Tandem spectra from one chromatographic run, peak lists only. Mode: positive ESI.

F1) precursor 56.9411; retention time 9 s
strong (>30%): 55.9331
medium (5-30%): 56.9352

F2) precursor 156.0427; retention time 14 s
strong (>30%): 56.9379 56.9639
medium (5-30%): 51.9420 55.9337 57.9344 77.0368

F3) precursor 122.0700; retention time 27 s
strong (>30%): 55.9338
medium (5-30%): 56.9647 65.0239 65.9359 67.9332 81.0431 93.0528
weak (<5%): 52.0120

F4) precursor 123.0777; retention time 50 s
strong (>30%): 54.0324 55.9339
medium (5-30%): 50.0118 51.0216
weak (<5%): 51.9373

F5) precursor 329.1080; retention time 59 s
strong (>30%): 54.0269 55.0341 69.0353 81.0341 82.0418 123.0640
medium (5-30%): 52.0105 56.0381 66.0216 80.0378 83.0394 93.0330 107.0438 108.0423 110.0592 113.0127 144.0280 148.0679

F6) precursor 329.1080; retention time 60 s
strong (>30%): 55.0313 69.0308 81.0291 82.0363
medium (5-30%): 53.0097 54.0236 80.0345 83.0353 110.0487 113.0061 114.0116 123.0539 144.0206 162.0639
weak (<5%): 93.0249 96.0429 126.0099 148.9823

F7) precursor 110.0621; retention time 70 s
strong (>30%): 50.0086 51.0152 55.9280 62.0088
medium (5-30%): 52.0135 52.9954 53.0315 74.0091

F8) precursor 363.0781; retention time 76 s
strong (>30%): 51.9371 56.9645 79.0350 81.0670 84.9576 97.9886 100.9299 108.0760 111.0076 120.0260 130.0670 133.1017 142.0443 167.0497 183.0719 193.0683
medium (5-30%): 137.1092 139.0088

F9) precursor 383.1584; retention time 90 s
strong (>30%): 69.0405 69.0663 71.0606 81.0445 89.0498 94.0615 137.0793 142.9083 151.9865 159.0851 196.0860 271.1023 322.0883
medium (5-30%): 83.0495 125.0697 131.0364 189.0579 219.0825

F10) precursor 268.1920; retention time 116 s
strong (>30%): 66.0386 77.0304 80.0413 91.0428 107.0478 118.0519 167.0565 168.0608
medium (5-30%): 51.0183 65.0325 92.0408 92.0521 117.0462 128.0504 129.0543 139.0352 142.0575 166.0454

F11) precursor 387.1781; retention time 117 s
strong (>30%): 77.0307 79.0455 105.0584
medium (5-30%): 51.0166 91.0463 93.0563 103.0426 106.0625
weak (<5%): 53.0318 57.0247 65.0298 69.0267 80.0482 92.0491 104.0452 115.0474 119.0319 228.0661

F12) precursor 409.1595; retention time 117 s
strong (>30%): 55.0467 58.0576 87.0321 88.0103 95.0472 121.0526 144.0258 162.0314 169.0709 180.0619 352.0216
medium (5-30%): 51.9369 83.0507 119.0188 134.0405 182.0624 205.0549 243.0819

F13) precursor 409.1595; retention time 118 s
strong (>30%): 55.0149 80.0472 86.9383 89.0398 91.0514 107.0855 121.0729 144.0414 164.0290 254.1053 263.1176
medium (5-30%): 57.9347 75.0229 190.0221 190.0517 205.0754 208.0975 284.0901

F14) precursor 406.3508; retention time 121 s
strong (>30%): 57.0629 58.0583 70.0573
medium (5-30%): 55.0473 56.0420 57.0482 61.0203 71.0586 71.0741 71.0878 72.0743 73.0679 84.0697 88.0641 102.0790 104.0586 132.0655 132.0854

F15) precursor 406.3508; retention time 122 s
strong (>30%): 57.0632 70.0568
medium (5-30%): 53.0327 55.0346 55.0466 71.0632 71.0769 72.0661 74.0509 88.0665 89.0522 146.1000 357.1547
weak (<5%): 58.0560 60.0365 73.0778 165.0277 169.0487

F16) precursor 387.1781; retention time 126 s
strong (>30%): 77.0510 79.0670 105.0873
medium (5-30%): 53.0461 91.0692 103.0718 106.0898
weak (<5%): 51.0320 55.0597 65.0497 78.0560 80.0689 81.0750 93.0823 104.0763 119.0627 158.1234 275.1702

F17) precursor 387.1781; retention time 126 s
strong (>30%): 77.0299 79.0450 105.0574
medium (5-30%): 91.0428 103.0429 106.0594
weak (<5%): 53.0342 66.0393 67.0346 69.0270 78.0344 80.0470 89.0266 93.0588 104.0474 156.0582 168.0349 260.0362

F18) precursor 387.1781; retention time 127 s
strong (>30%): 77.0293 79.0448 103.0419 105.0584
medium (5-30%): 91.0433 104.0442 106.0617
weak (<5%): 53.0316 66.0334 77.0062 78.0370 80.0512 81.0240 92.0371 93.0589 120.9576 154.0463 167.0562

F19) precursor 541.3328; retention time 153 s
strong (>30%): 71.0460
medium (5-30%): 85.0274 101.0552 111.0401 117.0560 226.0774 304.1001 318.1598 398.6842

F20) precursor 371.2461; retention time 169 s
strong (>30%): 339.1835
medium (5-30%): 157.0861 158.0935 182.0930 184.1103 325.1679 340.1862 341.1915
weak (<5%): 156.0762 159.0964 168.0819 171.0976 183.0974 185.1141 198.1231 199.1269 324.1529 326.1689

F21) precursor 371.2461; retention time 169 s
strong (>30%): 339.1834 340.1856
medium (5-30%): 157.0860 158.0926 182.0932 184.1112 325.1659 341.1880
weak (<5%): 143.0708 168.0738 183.0972 185.1146 198.1293 298.1505 324.1609 326.1709 327.1765 355.2109

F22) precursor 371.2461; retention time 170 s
strong (>30%): 339.1805 340.1842
medium (5-30%): 157.0861 158.0956 182.0952 184.1128 185.1136 325.1650 326.1754 341.1898
weak (<5%): 154.0625 168.0759 170.0955 171.0978 183.0983 312.1490 323.1506 324.1582

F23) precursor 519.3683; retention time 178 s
strong (>30%): 57.0699 250.0616
medium (5-30%): 77.0373 91.0548 147.1149 156.0207 174.0314 251.0621
weak (<5%): 55.0526 58.0762 69.0673 105.0690 119.0779 157.0206 174.1283 215.0197 233.0368 252.0669

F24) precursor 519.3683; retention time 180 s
strong (>30%): 57.0690 250.0596
medium (5-30%): 58.0724 77.0365 91.0520 132.0934 147.1154 156.0185 157.0204 174.0318 233.0298
weak (<5%): 55.0538 93.0221 93.0692 95.0502 117.0710 209.1281 251.0669

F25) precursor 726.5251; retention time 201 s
strong (>30%): 119.0846
medium (5-30%): 77.0369 83.0475 91.0530 107.0850 111.0435 120.0871
weak (<5%): 57.0335 57.0682 69.0326 69.0674 71.0862 81.0685 85.1005 95.0827 103.0500 129.0542 135.0778

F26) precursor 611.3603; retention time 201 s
strong (>30%): 57.0690 293.0699
medium (5-30%): 58.0743 77.0368 132.0994 133.0975 147.1143 215.0207 217.0387 233.0390 249.0860 283.2806 294.0715 310.3003 311.0823 387.1065 388.1083 443.1823

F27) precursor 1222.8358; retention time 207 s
strong (>30%): 59.0286 83.0451 163.1049 219.1814 260.1739 333.2411 441.1864 616.5641 623.5429 693.4938 1055.2122
medium (5-30%): 73.0462 127.0459 135.0475 153.0761 321.2493 688.5223 1037.0376

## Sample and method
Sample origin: Antarctic bacteria
Acquired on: Agilent QTOF
Medium: YES
Data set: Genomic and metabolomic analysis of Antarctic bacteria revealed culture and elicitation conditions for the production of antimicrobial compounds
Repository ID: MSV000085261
